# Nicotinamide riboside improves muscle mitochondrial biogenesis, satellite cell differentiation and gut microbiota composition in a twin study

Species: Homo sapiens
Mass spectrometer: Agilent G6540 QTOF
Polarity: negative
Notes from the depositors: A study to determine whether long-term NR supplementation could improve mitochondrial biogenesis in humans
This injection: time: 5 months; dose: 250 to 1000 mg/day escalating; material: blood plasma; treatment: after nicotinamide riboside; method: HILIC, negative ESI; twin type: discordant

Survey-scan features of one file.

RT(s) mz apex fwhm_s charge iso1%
13 818.996 8.4e2 5 - -
13 724.998 8.2e2 6 - -
14 645.002 8.9e2 10 - -
14 800.991 8.8e2 8 - -
14 871.002 8.8e2 9 - -
15 274.991 1.1e3 6 - -
15 420.994 1.1e3 8 - -
15 588.993 1.1e3 4 - -
15 360.997 1.0e3 8 - -
15 606.999 1.0e3 16 - -
15 236.979 9.2e2 7 - -
15 671.007 1.1e3 13 - -
15 736.998 1.0e3 12 - -
16 536.996 1.2e3 6 - -
16 667.006 1.2e3 5 - -
16 468.993 1.2e3 7 - -
16 527.001 1.1e3 12 - -
16 709.003 1.1e3 8 - -
16 581.006 1.0e3 4 - -
16 895.002 8.3e2 13 - -
16 424.991 1.2e3 9 - -
16 386.992 1.2e3 20 - -
16 286.990 9.0e2 7 - -
16 897.008 8.7e2 17 - -
16 492.992 8.5e2 4 - -
17 656.997 1.1e3 7 - -
17 252.991 8.9e2 4 - -
17 304.993 8.1e2 6 - -
18 338.994 1.1e3 10 - -
18 757.003 9.4e2 17 - -
18 504.993 1.1e3 12 - -
18 400.998 1.1e3 4 - -
18 519.005 1.0e3 6 - -
18 302.992 9.6e2 13 - -
18 678.998 9.1e2 11 - -
19 753.003 1.0e3 12 - -
19 627.006 1.0e3 6 - -
19 236.981 8.3e2 8 - -
19 330.996 9.8e2 12 - -
19 449.000 9.6e2 6 - -
19 754.999 9.2e2 12 - -
20 811.011 1.2e3 11 - -
20 933.012 8.0e2 9 - -
21 632.998 1.1e3 18 - -
21 352.990 9.4e2 11 - -
21 765.007 8.8e2 9 - -
21 479.000 8.4e2 4 - -
22 398.997 9.6e2 11 - -
22 1033.990 8.2e2 11 - -
22 535.000 1.1e3 4 - -
22 536.996 8.8e2 4 - -
22 304.999 8.7e2 6 - -
26 625.000 1.2e3 66 - -
26 545.004 1.1e3 5 - -
26 689.007 1.3e3 11 - -
26 759.003 1.2e3 15 - -
26 411.001 1.2e3 8 - -
26 739.002 1.2e3 21 - -
26 260.998 8.9e2 13 - -
26 206.990 8.0e2 10 - -
27 725.002 1.3e3 18 - -
27 254.991 1.2e3 10 - -
27 703.004 1.2e3 13 - -
27 865.009 1.2e3 15 - -
27 747.006 1.2e3 13 - -
27 665.005 1.2e3 17 - -
27 801.004 1.1e3 23 - -
27 891.012 8.3e2 18 - -
27 735.005 1.3e3 17 - -
27 805.009 1.2e3 12 - -
27 705.004 1.2e3 23 - -
27 283.001 1.2e3 4 - -
27 360.996 1.2e3 15 - -
27 508.997 1.2e3 5 - -
27 869.006 1.1e3 34 - -
27 803.005 1.1e3 23 - -
27 835.005 1.1e3 24 - -
27 204.993 1.0e3 4 - -
27 857.009 1.0e3 10 - -
27 209.003 1.0e3 4 - -
27 785.009 9.8e2 29 - -
27 815.015 9.1e2 9 - -
27 1049.017 8.1e2 8 - -
28 719.007 1.3e3 34 - -
28 675.006 1.3e3 13 - -
28 461.005 1.2e3 6 - -
28 392.993 1.2e3 12 - -
28 731.001 1.2e3 20 - -
28 745.008 1.2e3 9 - -
28 859.014 1.2e3 4 - -
28 783.010 1.2e3 9 - -
28 707.005 1.2e3 12 - -
28 811.004 1.1e3 11 - -
28 739.007 1.1e3 20 - -
28 769.007 1.1e3 21 - -
28 791.005 1.1e3 43 - -
28 721.003 1.1e3 26 - -
28 883.015 1.1e3 20 - -
28 651.005 1.1e3 21 - -
28 238.996 1.1e3 21 - -
28 289.000 1.1e3 8 - -
28 793.005 1.1e3 91 - -
28 757.005 1.1e3 31 - -
28 849.011 1.1e3 6 - -
28 821.008 1.0e3 31 - -
28 755.003 1.0e3 27 - -
28 855.007 1.0e3 36 - -
28 985.012 9.9e2 23 - -
28 889.007 9.8e2 29 - -
28 827.007 9.7e2 51 - -
28 247.001 9.5e2 4 - -
28 933.006 9.1e2 9 - -
28 805.000 9.1e2 6 - -
28 901.010 8.9e2 4 - -
28 995.012 8.7e2 7 - -
28 885.007 8.7e2 31 - -
29 524.994 1.3e3 15 - -
29 609.001 1.2e3 50 - -
29 761.007 1.2e3 20 - -
29 671.004 1.1e3 62 - -
29 727.006 1.1e3 22 - -
29 863.007 1.1e3 39 - -
29 819.006 1.1e3 20 - -
29 841.007 1.0e3 13 - -
29 789.005 9.9e2 30 - -
29 815.005 9.2e2 36 - -
29 894.999 9.0e2 7 - -
29 929.014 8.7e2 3 - -
29 915.016 8.4e2 7 - -
29 963.008 8.3e2 40 - -
29 943.014 8.0e2 31 - -
29 1017.009 8.0e2 2 - -
29 590.997 1.2e3 32 - -
29 460.995 1.2e3 19 - -
29 540.993 1.2e3 17 - -
29 537.002 1.2e3 8 - -
29 623.006 1.2e3 12 - -
29 330.997 1.1e3 10 - -
29 905.006 1.1e3 6 - -
29 310.994 1.1e3 7 - -
29 192.990 1.1e3 8 - -
29 729.009 1.1e3 5 - -
29 781.005 1.1e3 53 - -
29 829.009 1.1e3 10 - -
29 787.006 1.1e3 39 - -
29 949.005 1.1e3 12 - -
29 845.007 1.0e3 19 - -
29 833.010 1.0e3 37 - -
29 753.007 1.0e3 30 - -
29 993.012 8.2e2 6 - -
29 957.013 8.0e2 4 - -
30 520.997 1.3e3 65 - -
30 887.005 1.1e3 26 - -
30 240.989 1.0e3 12 - -
30 879.004 9.0e2 23 - -
30 961.013 8.3e2 6 - -
30 917.007 8.0e2 26 - -
30 897.006 7.9e2 48 - -
30 795.007 1.0e3 7 - -
30 909.010 8.9e2 7 - -
30 915.003 8.3e2 4 - -
32 601.000 1.3e3 33 - -
32 526.992 1.1e3 9 - -
32 822.996 8.2e2 6 - -
33 557.000 1.2e3 25 - -
33 907.008 1.0e3 9 - -
33 861.004 9.9e2 18 - -
33 893.010 9.5e2 34 - -
33 843.012 9.0e2 9 - -
33 280.989 8.2e2 2 - -
34 809.004 1.1e3 46 - -
34 437.000 1.1e3 4 - -
34 656.995 9.9e2 6 - -
34 837.012 8.6e2 10 - -
37 890.998 8.3e2 4 - -
37 528.995 1.1e3 5 - -
37 913.011 8.1e2 34 - -
38 844.999 1.0e3 6 - -
38 873.005 8.6e2 40 - -
38 973.007 8.0e2 23 - -
38 749.000 1.1e3 6 - -
38 745.007 9.7e2 19 - -
38 669.001 9.6e2 4 - -
38 871.012 8.5e2 12 - -
39 614.999 1.2e3 21 - -
39 602.994 1.1e3 13 - -
39 421.002 1.1e3 5 - -
39 747.003 1.1e3 23 - -
39 289.003 1.1e3 6 - -
39 729.001 1.0e3 12 - -
39 592.992 1.0e3 5 - -
39 1035.006 9.7e2 11 - -
39 561.003 9.5e2 7 - -
39 291.007 9.2e2 3 - -
39 901.016 7.9e2 6 - -
39 903.010 7.9e2 18 - -
40 763.009 1.2e3 5 - -
40 460.998 1.2e3 6 - -
40 619.000 1.2e3 18 - -
40 524.997 1.2e3 32 - -
40 444.995 1.2e3 26 - -
40 647.006 1.1e3 7 - -
40 675.000 1.1e3 17 - -
40 266.988 1.0e3 7 - -
40 168.990 9.2e2 12 - -
40 907.017 9.2e2 9 - -
40 947.021 8.5e2 7 - -
40 208.986 8.2e2 10 - -
40 867.014 8.1e2 4 - -
40 436.998 1.2e3 12 - -
40 708.998 1.1e3 5 - -
40 476.989 1.1e3 7 - -
40 570.994 1.1e3 3 - -
40 657.001 1.0e3 42 - -
40 364.994 1.0e3 11 - -
40 224.997 8.0e2 7 - -
41 621.002 1.2e3 10 - -
41 637.004 1.2e3 17 - -
41 212.995 1.2e3 4 - -
41 606.996 1.1e3 7 - -
41 723.009 8.0e2 6 - -
41 498.994 1.2e3 9 - -
41 727.007 1.2e3 15 - -
41 405.001 1.1e3 5 - -
41 353.003 1.1e3 7 - -
42 318.994 1.2e3 5 - -
42 494.997 1.2e3 7 - -
42 627.004 1.2e3 14 - -
42 424.991 1.2e3 17 - -
42 354.990 1.2e3 10 - -
42 312.992 1.1e3 10 - -
42 250.996 1.1e3 6 - -
42 699.004 1.0e3 12 - -
42 526.999 1.0e3 17 - -
42 901.007 8.9e2 2 - -
43 665.003 1.2e3 31 - -
43 428.994 1.2e3 7 - -
43 478.998 1.2e3 15 - -
43 242.989 1.1e3 18 - -
43 599.002 1.1e3 21 - -
43 278.989 1.1e3 7 - -
43 769.014 1.1e3 4 - -
43 749.006 9.7e2 12 - -
43 829.004 8.9e2 43 - -
43 619.009 1.3e3 10 - -
43 518.993 1.2e3 5 - -
44 320.999 1.2e3 10 - -
44 392.995 1.1e3 20 - -
44 935.008 8.1e2 23 - -
45 571.000 1.1e3 45 - -
45 649.005 1.0e3 5 - -
45 870.547 9.0e2 12 - -
45 178.881 8.9e2 5 - -
45 951.010 8.7e2 10 - -
45 240.993 8.5e2 10 - -
45 288.997 8.1e2 4 - -
45 725.008 9.8e2 10 - -
45 888.996 8.4e2 9 - -
46 595.005 1.1e3 4 - -
46 404.995 1.1e3 3 - -
46 775.011 1.0e3 4 - -
46 748.997 9.1e2 7 - -
46 672.994 9.0e2 6 - -
46 352.988 9.6e2 12 - -
46 318.994 9.3e2 4 - -
46 206.990 9.0e2 5 - -
46 715.012 8.1e2 8 - -
46 689.007 8.0e2 6 - -
47 680.998 1.1e3 7 - -
47 272.995 1.1e3 12 - -
47 304.990 8.3e2 4 - -
47 282.997 8.2e2 21 - -
48 394.985 9.9e2 5 - -
48 767.004 8.6e2 13 - -
48 329.001 8.3e2 8 - -
48 857.010 7.9e2 10 - -
49 504.997 1.0e3 8 - -
49 446.998 9.5e2 10 - -
49 670.995 9.1e2 6 - -
49 600.994 8.7e2 7 - -
49 474.990 1.1e3 6 - -
49 576.994 1.1e3 5 - -
49 378.998 1.0e3 4 - -
49 725.005 1.0e3 6 - -
49 650.997 9.1e2 8 - -
49 632.992 8.5e2 4 - -
50 436.990 1.2e3 15 - -
50 448.996 1.2e3 6 - -
51 607.004 9.8e2 9 - -
51 322.996 1.1e3 11 - -
51 905.009 1.1e3 42 - -
51 192.991 9.6e2 4 - -
51 274.993 8.8e2 12 - -
52 503.001 1.2e3 6 - -
52 536.998 1.2e3 17 - -
52 296.996 9.1e2 7 - -
52 857.016 8.3e2 6 - -
52 336.989 1.2e3 12 - -
52 687.008 1.1e3 4 - -
52 405.001 9.2e2 7 - -
53 512.997 1.1e3 6 - -
53 562.992 1.0e3 7 - -
53 901.005 8.5e2 12 - -
54 539.003 1.1e3 4 - -
54 625.012 8.4e2 6 - -
54 602.994 8.2e2 5 - -
55 637.008 9.8e2 5 - -
55 676.999 9.7e2 10 - -
55 283.002 9.1e2 9 - -
55 460.997 9.1e2 6 - -
55 875.007 8.3e2 26 - -
56 622.997 1.1e3 2 - -
56 610.997 1.1e3 6 - -
56 672.995 9.0e2 7 - -
56 399.006 8.7e2 5 - -
56 256.987 1.1e3 18 - -
56 360.993 9.1e2 8 - -
56 626.996 8.3e2 8 1 44
57 342.995 9.0e2 5 - -
57 815.550 9.3e2 4 - -
57 819.005 8.0e2 8 - -
58 389.002 9.8e2 6 - -
58 616.995 9.6e2 5 - -
58 836.998 8.0e2 5 - -
59 410.997 9.4e2 5 - -
61 841.008 1.3e3 24 - -
61 388.995 1.2e3 10 - -
61 699.003 1.1e3 73 - -
61 446.991 1.1e3 7 - -
61 689.002 1.1e3 20 - -
61 885.006 9.7e2 24 - -
61 833.006 8.7e2 13 - -
61 983.002 8.4e2 15 - -
62 629.005 1.3e3 19 - -
62 515.002 1.3e3 13 - -
62 420.999 1.3e3 8 - -
62 360.993 1.3e3 18 - -
62 288.999 1.2e3 4 - -
62 645.006 1.2e3 12 - -
62 370.995 1.2e3 21 - -
62 607.000 1.2e3 24 - -
62 685.002 1.2e3 34 - -
62 392.997 1.2e3 12 - -
62 496.997 1.2e3 15 - -
62 248.997 1.2e3 7 - -
62 639.001 1.2e3 37 - -
62 719.006 1.1e3 22 - -
62 821.006 1.1e3 18 - -
62 526.997 1.1e3 27 - -
62 649.000 1.1e3 39 - -
62 789.003 1.1e3 18 - -
62 328.999 1.1e3 9 - -
62 446.997 1.0e3 8 - -
62 721.009 1.0e3 15 - -
62 170.988 1.0e3 6 - -
62 783.009 1.0e3 15 - -
62 236.994 9.8e2 5 - -
62 168.991 9.6e2 5 - -
62 727.002 9.6e2 18 - -
62 843.010 9.5e2 26 - -
62 853.006 9.4e2 19 - -
62 769.014 9.2e2 7 - -
62 903.007 9.0e2 13 - -
62 757.004 9.0e2 45 - -
62 889.006 8.7e2 12 - -
62 785.012 8.5e2 12 - -
62 921.010 8.2e2 15 - -
62 799.004 8.0e2 26 - -
62 711.004 1.3e3 8 - -
62 61.989 1.2e3 6 - -
62 627.003 1.2e3 18 - -
62 378.997 1.2e3 7 - -
62 596.999 1.2e3 28 - -
62 252.991 1.2e3 4 - -
62 630.996 1.2e3 6 - -
62 677.007 1.2e3 6 - -
62 442.998 1.2e3 7 - -
62 759.002 1.2e3 14 - -
62 282.992 1.2e3 3 - -
62 619.004 1.1e3 26 - -
62 587.003 1.1e3 31 1 40
62 769.005 1.1e3 30 - -
62 653.002 1.1e3 7 - -
62 705.000 1.1e3 43 - -
62 240.991 1.1e3 13 - -
62 733.006 1.1e3 46 - -
62 701.006 1.1e3 10 - -
62 673.004 1.1e3 15 - -
62 620.996 1.1e3 37 - -
62 775.006 1.0e3 23 - -
62 725.003 1.0e3 63 - -
62 713.002 1.0e3 16 - -
62 709.003 1.0e3 10 - -
62 747.000 1.0e3 22 - -
62 681.005 1.0e3 18 - -
62 755.006 1.0e3 18 - -
62 254.990 1.0e3 12 - -
62 310.996 1.0e3 8 - -
62 691.007 9.9e2 6 - -
62 188.998 9.9e2 5 - -
